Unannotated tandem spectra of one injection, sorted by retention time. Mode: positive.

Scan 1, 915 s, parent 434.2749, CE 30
66.0708 = 62; 88.1120 = 100; 129.0756 = 58; 280.8568 = 60; 299.2688 = 58

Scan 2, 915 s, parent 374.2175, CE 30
50.3920 = 99; 57.4039 = 100; 94.5127 = 90; 121.3913 = 89; 136.2646 = 90; 259.8636 = 93

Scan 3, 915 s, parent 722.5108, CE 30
340.0099 = 21; 412.3294 = 21; 580.5357 = 39; 581.5406 = 100

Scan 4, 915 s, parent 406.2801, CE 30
54.0686 = 97; 100.9061 = 94; 143.0701 = 100; 357.9903 = 100

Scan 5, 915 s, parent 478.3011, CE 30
71.0369 = 19; 72.8825 = 19; 73.9883 = 19; 88.1115 = 100; 182.9477 = 19; 286.2468 = 22; 350.8460 = 20

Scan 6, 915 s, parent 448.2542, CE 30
55.3810 = 56; 63.2894 = 50; 84.4824 = 57; 88.1124 = 100; 126.5586 = 58; 245.2204 = 54

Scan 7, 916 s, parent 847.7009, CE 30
162.9622 = 2; 184.0425 = 2; 184.0732 = 100; 185.0766 = 10; 186.0741 = 2; 789.6155 = 5

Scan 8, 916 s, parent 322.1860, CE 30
50.8655 = 88; 64.8097 = 72; 69.8259 = 95; 105.1593 = 78; 158.8452 = 100

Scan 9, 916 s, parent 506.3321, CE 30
61.2943 = 85; 65.8678 = 76; 73.3808 = 78; 85.9990 = 100; 108.7408 = 77; 123.6984 = 73; 307.4603 = 79; 432.0311 = 80

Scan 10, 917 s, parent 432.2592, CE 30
88.1121 = 100; 99.8654 = 63; 115.0985 = 62; 178.0379 = 78

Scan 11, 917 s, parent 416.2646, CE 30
123.0130 = 85; 250.2851 = 85; 368.6541 = 100; 374.8874 = 96

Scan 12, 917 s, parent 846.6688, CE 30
184.0733 = 100; 618.5524 = 2; 788.6160 = 8

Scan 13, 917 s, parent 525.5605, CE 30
60.5397 = 34; 61.1578 = 30; 89.0596 = 58; 133.0859 = 100

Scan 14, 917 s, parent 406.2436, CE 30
64.2775 = 86; 72.8759 = 100; 127.2984 = 97; 202.7238 = 98; 223.8264 = 84; 328.3700 = 88

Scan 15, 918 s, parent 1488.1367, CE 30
308.2992 = 13; 589.5561 = 75; 617.5517 = 100; 618.5507 = 17; 780.4110 = 9; 883.8373 = 10

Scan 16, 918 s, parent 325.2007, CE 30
56.2967 = 92; 56.4654 = 97; 57.9651 = 93; 99.7268 = 100; 129.4507 = 93; 231.0548 = 91; 243.8449 = 99

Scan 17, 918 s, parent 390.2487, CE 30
71.0855 = 12; 112.0206 = 11; 149.0229 = 100; 167.0336 = 15

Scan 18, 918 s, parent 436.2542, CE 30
62.1615 = 48; 149.0233 = 100; 162.9552 = 48; 324.1966 = 44

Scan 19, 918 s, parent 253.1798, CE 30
61.2250 = 83; 62.5844 = 75; 66.7376 = 82; 97.4448 = 71; 98.2159 = 100; 98.2240 = 90; 130.3446 = 87; 178.5630 = 80

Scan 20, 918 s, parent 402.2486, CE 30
63.6755 = 92; 66.3427 = 82; 67.6219 = 91; 68.4382 = 100; 117.0332 = 91; 120.6052 = 89; 229.1903 = 96; 371.8724 = 100

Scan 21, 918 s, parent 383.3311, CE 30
99.4368 = 23; 186.4589 = 24; 189.3826 = 23; 383.3328 = 100

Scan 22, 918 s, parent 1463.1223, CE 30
153.1878 = 14; 563.5395 = 16; 564.5410 = 17; 589.5553 = 23; 590.5561 = 21; 591.5334 = 100; 592.5357 = 26; 617.5525 = 32; 618.5553 = 16; 1021.3002 = 13; 1152.8802 = 12; 1157.6648 = 17

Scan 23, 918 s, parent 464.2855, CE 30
54.0124 = 98; 80.0783 = 82; 196.9375 = 100; 335.0400 = 90

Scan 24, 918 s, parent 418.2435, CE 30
50.4316 = 100; 60.5710 = 87; 61.8638 = 87; 66.6624 = 89; 91.3841 = 79; 218.6120 = 85; 268.7400 = 93; 279.5346 = 84

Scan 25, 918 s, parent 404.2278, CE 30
58.7204 = 86; 62.5339 = 94; 88.1119 = 98; 218.6135 = 100

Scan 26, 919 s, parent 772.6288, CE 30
86.0963 = 3; 95.0856 = 1; 104.1065 = 1; 184.0732 = 100; 184.0952 = 1; 185.0763 = 3; 236.2373 = 4; 238.2530 = 7; 250.2529 = 38; 251.2561 = 2; 268.2646 = 4; 342.3364 = 1; 562.5566 = 3; 574.5564 = 10; 576.5707 = 2; 589.5182 = 2; 592.5665 = 4; 772.6246 = 1

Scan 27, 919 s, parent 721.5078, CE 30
216.9739 = 48; 245.5303 = 34; 248.1494 = 36; 580.5443 = 100

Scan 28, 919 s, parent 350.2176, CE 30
50.4917 = 93; 57.8914 = 84; 73.6420 = 75; 76.5465 = 86; 78.1749 = 92; 120.6346 = 100; 129.3478 = 100; 273.8875 = 85

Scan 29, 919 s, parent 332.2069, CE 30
54.2281 = 88; 54.8083 = 74; 150.0272 = 87; 150.3360 = 79; 154.5556 = 81; 188.3859 = 100

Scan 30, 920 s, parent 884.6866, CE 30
151.2565 = 26; 184.0731 = 100; 271.1998 = 32; 288.6855 = 25; 326.5703 = 24

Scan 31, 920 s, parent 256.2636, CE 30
50.9219 = 12; 52.0760 = 12; 56.9128 = 12; 58.8881 = 13; 63.0034 = 13; 63.0147 = 12; 65.0748 = 12; 75.0518 = 11; 79.1038 = 13; 80.8945 = 14; 82.8963 = 12; 84.0765 = 13; 89.8641 = 14; 99.0453 = 13; 102.1262 = 14; 117.1362 = 14; 134.0956 = 14; 190.1288 = 14; 193.9365 = 13; 211.2183 = 15; 229.1201 = 12; 256.2632 = 100

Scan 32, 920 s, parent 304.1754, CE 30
50.6101 = 91; 77.3371 = 95; 147.1744 = 100; 223.4128 = 92; 275.1114 = 94

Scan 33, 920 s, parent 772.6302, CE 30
156.8990 = 4; 184.0732 = 100; 185.0760 = 16; 236.2078 = 3; 236.2395 = 5; 250.2524 = 13; 251.2566 = 14; 576.5580 = 6; 603.5392 = 10; 605.5571 = 4

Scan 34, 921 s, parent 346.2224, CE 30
52.4786 = 76; 59.1259 = 82; 83.5187 = 74; 97.2220 = 100; 129.3381 = 74; 136.4019 = 85; 169.8663 = 69

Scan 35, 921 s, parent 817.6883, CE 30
85.8810 = 3; 86.0965 = 5; 184.0732 = 100; 185.0768 = 20; 186.0782 = 12; 189.9571 = 3; 230.0623 = 3; 250.2535 = 3; 359.7815 = 3; 372.6833 = 3; 796.5942 = 3

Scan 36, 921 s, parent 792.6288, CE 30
86.0962 = 4; 87.0998 = 1; 104.1069 = 2; 124.9995 = 2; 184.0732 = 100; 185.0766 = 35; 186.0777 = 23; 187.0806 = 3

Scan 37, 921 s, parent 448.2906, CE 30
54.2937 = 51; 58.8011 = 50; 59.3312 = 47; 88.1118 = 100; 93.3510 = 51; 115.0225 = 50; 139.9838 = 50; 149.7952 = 52

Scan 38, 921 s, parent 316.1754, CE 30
68.8504 = 89; 71.5094 = 100; 84.5766 = 88; 137.0177 = 92; 174.4676 = 82; 256.5815 = 90; 258.0873 = 89

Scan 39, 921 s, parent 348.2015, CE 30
74.8949 = 81; 139.9906 = 98; 169.0861 = 100; 221.0459 = 80

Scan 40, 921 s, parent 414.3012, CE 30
67.3955 = 86; 72.2902 = 90; 91.8221 = 91; 117.4678 = 96; 184.3313 = 91; 206.6348 = 97; 306.1033 = 100

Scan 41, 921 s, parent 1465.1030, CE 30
184.0739 = 13; 215.1472 = 8; 326.1113 = 9; 331.6508 = 9; 366.8181 = 10; 414.8415 = 9; 470.6614 = 8; 527.9155 = 8; 591.5338 = 100; 592.5364 = 96; 1176.0051 = 11

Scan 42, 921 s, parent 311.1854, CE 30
57.3570 = 86; 59.1521 = 100; 66.6884 = 98

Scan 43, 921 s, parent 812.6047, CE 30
86.0962 = 18; 87.0999 = 2; 111.1337 = 2; 146.9816 = 22; 147.9864 = 4; 170.0583 = 3; 184.0736 = 13; 216.0822 = 2; 607.5551 = 4; 623.9471 = 2; 628.5623 = 30; 629.5660 = 100; 630.5696 = 3; 643.5662 = 7; 666.7990 = 2; 752.5578 = 15; 753.5572 = 74; 754.5638 = 6

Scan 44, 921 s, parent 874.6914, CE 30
173.1749 = 24; 184.0735 = 100; 217.1460 = 26; 331.7288 = 33; 457.7934 = 26; 618.6289 = 31

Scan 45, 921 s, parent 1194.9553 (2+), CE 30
184.0724 = 100; 185.8199 = 15; 195.1173 = 15; 275.9344 = 16; 564.2272 = 14; 752.5518 = 20; 811.6229 = 22; 2191.2546 = 14

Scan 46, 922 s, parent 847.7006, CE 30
112.9711 = 1; 125.0003 = 2; 184.0732 = 100; 185.0761 = 10; 294.0887 = 1; 299.1548 = 1; 311.1878 = 1; 488.0469 = 1; 789.6215 = 7

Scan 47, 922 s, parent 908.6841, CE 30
184.0733 = 100; 245.0925 = 11; 255.7396 = 9; 473.1143 = 10

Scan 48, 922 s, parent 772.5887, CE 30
83.0853 = 1; 86.0963 = 3; 95.0848 = 1; 125.0004 = 1; 184.0732 = 100; 185.0761 = 3; 224.2374 = 1; 236.2371 = 6; 238.2532 = 4; 250.2530 = 17; 268.2631 = 2; 562.5501 = 2; 574.5575 = 7; 576.5668 = 2; 589.5193 = 2; 592.5651 = 2

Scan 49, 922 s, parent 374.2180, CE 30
50.0438 = 86; 156.0009 = 81; 241.6766 = 100; 294.1468 = 95

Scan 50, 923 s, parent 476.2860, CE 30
59.0602 = 100; 74.8484 = 73; 95.6982 = 77; 291.7532 = 69

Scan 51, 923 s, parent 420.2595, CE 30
80.7791 = 90; 101.3443 = 80; 113.0004 = 88; 119.7636 = 84; 225.6435 = 90; 269.6335 = 100

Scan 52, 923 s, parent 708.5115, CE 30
439.2043 = 15; 495.2646 = 100; 551.3289 = 99; 607.3903 = 62; 663.4540 = 36

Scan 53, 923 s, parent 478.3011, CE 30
53.2343 = 14; 81.5210 = 15; 88.1119 = 100; 213.2848 = 13; 388.4619 = 14; 403.8202 = 14

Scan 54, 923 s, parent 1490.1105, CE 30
184.0731 = 100; 408.7213 = 13; 591.5394 = 32; 592.5416 = 34; 617.5508 = 51; 618.5591 = 34; 1212.8402 = 14

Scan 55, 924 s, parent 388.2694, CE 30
50.2504 = 19; 79.1635 = 19; 83.3018 = 15; 88.1118 = 100; 96.9923 = 16; 122.6549 = 16

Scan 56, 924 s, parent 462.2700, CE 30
59.0487 = 47; 59.0601 = 43; 80.0329 = 45; 88.1117 = 100; 141.0230 = 42; 141.0394 = 38; 178.0087 = 48; 200.2240 = 40; 245.2207 = 42; 340.9634 = 40

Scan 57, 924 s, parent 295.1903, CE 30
55.8235 = 100; 61.1550 = 92; 61.8509 = 81; 78.3443 = 90; 100.0175 = 95; 149.2751 = 99; 169.2940 = 84; 293.5262 = 82

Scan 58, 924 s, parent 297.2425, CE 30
59.6729 = 96; 81.4526 = 100; 90.3626 = 97; 189.7435 = 95

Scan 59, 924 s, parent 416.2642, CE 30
50.9927 = 33; 59.0603 = 53; 88.1120 = 100; 105.0716 = 32; 119.0854 = 48; 129.0119 = 33; 152.1537 = 31

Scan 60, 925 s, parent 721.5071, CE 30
129.1564 = 37; 237.7523 = 28; 338.2062 = 28; 580.5416 = 100

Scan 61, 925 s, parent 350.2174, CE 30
59.0051 = 90; 65.7375 = 94; 67.9958 = 94; 276.2586 = 100

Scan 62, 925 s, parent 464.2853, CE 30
52.0482 = 48; 66.5903 = 54; 74.0964 = 100; 77.7106 = 62; 99.1847 = 51; 177.8062 = 67

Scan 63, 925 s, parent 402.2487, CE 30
59.0604 = 51; 88.1123 = 100; 102.1281 = 52; 151.1746 = 36; 298.9631 = 36

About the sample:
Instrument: Thermo Orbitrap ID-X Tribrid
Study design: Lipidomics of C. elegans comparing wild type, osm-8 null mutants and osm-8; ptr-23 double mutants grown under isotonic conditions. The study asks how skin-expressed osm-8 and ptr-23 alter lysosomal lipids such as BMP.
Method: positive mode lipidomics, C18
Run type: pooled QC
Run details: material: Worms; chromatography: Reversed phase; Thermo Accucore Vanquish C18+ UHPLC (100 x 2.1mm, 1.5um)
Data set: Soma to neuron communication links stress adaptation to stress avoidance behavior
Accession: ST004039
